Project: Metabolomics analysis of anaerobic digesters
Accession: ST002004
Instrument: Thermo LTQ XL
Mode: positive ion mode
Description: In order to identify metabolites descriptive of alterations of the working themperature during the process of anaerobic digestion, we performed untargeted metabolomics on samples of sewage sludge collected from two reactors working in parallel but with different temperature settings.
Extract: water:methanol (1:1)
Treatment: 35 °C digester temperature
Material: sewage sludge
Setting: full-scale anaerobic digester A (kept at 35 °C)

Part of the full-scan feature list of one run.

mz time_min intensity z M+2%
356.352 0.93 1.4e4 - -
286.310 0.93 1.1e4 - -
227.175 0.96 3.5e4 - -
330.336 0.96 2.6e4 - -
124.086 0.96 1.7e4 - -
284.170 0.96 8.8e3 - -
324.238 0.97 1.3e4 - -
74.096 0.99 5.2e4 - -
118.086 1.00 1.4e4 - -
237.169 1.00 1.3e4 - -
329.193 1.00 1.0e4 - -
302.305 1.02 2.2e4 - -
389.250 1.02 1.0e4 - -
177.043 1.03 1.1e5 - -
83.060 1.05 5.4e4 - -
719.058 1.08 3.7e4 - -
230.046 1.08 1.8e4 - -
122.096 1.08 1.4e4 - -
512.414 1.09 1.1e4 - -
287.116 1.11 1.7e4 - -
207.159 1.11 1.5e4 - -
578.436 1.11 1.0e4 - -
177.043 1.12 1.6e5 - -
232.043 1.12 2.1e4 - -
144.047 1.12 8.7e3 - -
287.044 1.14 3.3e4 - -
283.049 1.14 3.2e4 - -
173.078 1.14 1.3e4 - -
394.352 1.14 1.2e4 - -
165.113 1.14 9.0e3 - -
328.196 1.15 1.6e4 - -
289.041 1.15 1.2e4 - -
88.063 1.17 1.4e4 - -
164.110 1.20 1.9e5 - -
713.067 1.20 1.9e5 1 81
711.070 1.20 1.8e5 - -
717.061 1.20 1.0e5 - -
709.073 1.20 8.8e4 - -
340.047 1.20 6.2e4 - -
217.104 1.20 5.4e4 - -
336.053 1.20 3.8e4 - -
458.347 1.20 3.6e4 1 -
130.159 1.20 2.6e4 - -
707.076 1.20 2.6e4 - -
285.032 1.20 1.4e4 - -
234.040 1.20 1.3e4 - -
283.034 1.20 8.9e3 - -
338.050 1.21 6.8e4 - -
438.378 1.21 1.7e4 - -
71.037 1.21 1.2e4 - -
378.321 1.21 1.1e4 - -
152.099 1.21 8.8e3 - -
342.248 1.21 8.7e3 - -
60.044 1.24 1.6e5 - -
89.059 1.24 2.0e4 - -
165.113 1.24 1.2e4 - -
177.043 1.26 1.9e5 - -
179.040 1.26 1.7e5 - -
168.122 1.26 5.6e4 - -
196.126 1.26 3.3e4 - -
181.037 1.26 3.3e4 - -
721.055 1.26 1.4e4 - -
377.326 1.26 9.0e3 - -
151.096 1.27 1.4e5 - -
212.149 1.27 8.5e4 1 -
468.389 1.27 1.3e4 - -
243.097 1.27 1.3e4 - -
496.420 1.27 1.1e4 - -
306.263 1.29 2.1e4 - -
196.067 1.29 9.5e3 - -
372.222 1.29 9.3e3 - -
267.180 1.29 8.8e3 - -
424.363 1.30 1.1e4 - -
400.290 1.30 1.0e4 - -
131.070 1.30 8.9e3 - -
350.326 1.30 8.7e3 - -
287.116 1.32 1.6e4 - -
105.090 1.32 9.1e3 - -
60.044 1.35 2.0e5 - -
712.066 1.35 1.3e4 - -
83.060 1.38 6.2e4 - -
81.987 1.38 1.4e4 - -
193.107 1.41 1.5e4 - -
452.394 1.41 1.1e4 - -
79.989 1.42 2.3e5 - -
215.089 1.42 1.9e4 - -
166.107 1.44 2.0e4 - -
207.159 1.44 1.4e4 - -
175.096 1.45 2.0e5 1 -
59.060 1.47 3.2e5 - -
283.174 1.47 1.3e4 - -
64.015 1.48 2.1e5 - -
210.133 1.48 9.2e4 - -
130.159 1.50 8.9e3 - -
245.076 1.53 1.3e4 - -
81.987 1.53 1.1e4 - -
59.060 1.55 3.3e5 - -
60.044 1.55 2.3e5 - -
88.063 1.59 1.6e4 - -
105.042 1.59 1.1e4 - -
159.043 1.61 3.5e4 - -
89.059 1.61 2.8e4 - -
261.130 1.61 2.5e4 1 -
133.085 1.61 2.4e4 - -
526.430 1.64 9.8e3 - -
165.113 1.65 1.2e4 - -
211.137 1.65 8.9e3 - -
287.116 1.67 1.6e4 - -
81.044 1.67 1.2e4 - -
328.232 1.67 9.2e3 - -
482.404 1.68 1.5e4 - -
79.989 1.73 3.6e5 1 -
274.266 1.73 1.2e4 - -
60.044 1.76 3.1e5 - -
81.987 1.77 1.6e4 - -
168.122 1.77 1.2e4 - -
59.060 1.79 3.4e5 - -
287.116 1.80 1.5e4 - -
266.124 1.82 3.1e4 - -
79.989 1.83 3.7e5 - -
142.016 1.83 2.2e4 - -
256.175 1.85 1.5e5 - -
239.149 1.86 3.2e5 - -
324.069 1.86 1.6e4 - -
716.061 1.91 9.8e3 - -
164.110 1.92 1.8e5 - -
59.060 1.94 3.6e5 - -
287.116 1.95 1.4e4 - -
79.989 1.97 3.8e5 - -
274.267 1.97 1.8e4 - -
64.015 2.00 2.8e5 - -
242.284 2.00 6.1e4 - -
79.989 2.03 3.8e5 - -
60.044 2.03 3.1e5 - -
123.091 2.03 5.2e4 - -
255.163 2.03 1.1e4 - -
220.126 2.03 1.0e4 - -
59.060 2.05 3.5e5 - -
240.152 2.05 2.2e4 - -
81.988 2.06 1.6e4 - -
257.178 2.08 1.6e4 - -
276.280 2.08 1.5e4 - -
243.287 2.08 1.2e4 - -
165.113 2.08 9.9e3 - -
130.159 2.09 1.0e4 - -
731.999 2.09 9.1e3 - -
304.299 2.12 1.8e4 - -
59.060 2.14 3.6e5 - -
164.110 2.14 1.7e5 - -
274.267 2.14 1.9e4 - -
254.159 2.15 1.2e5 - -
81.988 2.15 1.5e4 - -
330.336 2.15 1.1e4 - -
227.175 2.17 3.9e4 - -
147.043 2.18 8.3e4 - -
159.043 2.18 4.1e4 - -
167.972 2.18 9.6e3 - -
83.060 2.20 3.5e4 - -
327.201 2.20 1.2e4 - -
219.122 2.21 6.2e4 - -
502.372 2.21 3.6e4 - -
137.045 2.23 1.6e5 - -
318.300 2.23 5.5e4 - -
101.071 2.23 2.0e4 - -
114.091 2.23 1.3e4 - -
244.263 2.23 1.2e4 - -
285.046 2.24 5.6e4 - -
259.115 2.24 2.9e4 - -
342.044 2.24 2.1e4 - -
274.260 2.24 1.2e4 - -
274.267 2.26 3.4e4 - -
274.280 2.26 2.7e4 - -
232.043 2.26 1.6e4 - -
136.061 2.27 5.2e4 - -
274.279 2.27 3.4e4 - -
83.060 2.27 3.3e4 - -
272.170 2.27 1.7e4 - -
88.063 2.27 1.4e4 - -
274.287 2.27 1.1e4 - -
60.044 2.29 1.6e5 - -
274.260 2.29 1.7e4 - -
274.289 2.29 1.1e4 - -
319.303 2.32 9.8e3 - -
283.175 2.33 6.1e4 - -
274.267 2.33 2.5e4 - -
712.067 2.33 1.2e4 - -
59.060 2.36 2.8e5 1 -
300.201 2.38 1.6e5 - -
305.157 2.38 3.1e4 - -
136.061 2.39 1.2e5 - -
252.102 2.44 1.6e4 - -
268.098 2.44 1.1e4 - -
267.046 2.45 1.7e4 - -
130.159 2.47 1.6e4 - -
133.027 2.48 1.3e4 - -
214.016 2.50 3.5e4 - -
88.075 2.52 1.8e5 - -
111.066 2.52 1.1e4 - -
252.095 2.52 9.5e3 - -
338.050 2.52 9.5e3 - -
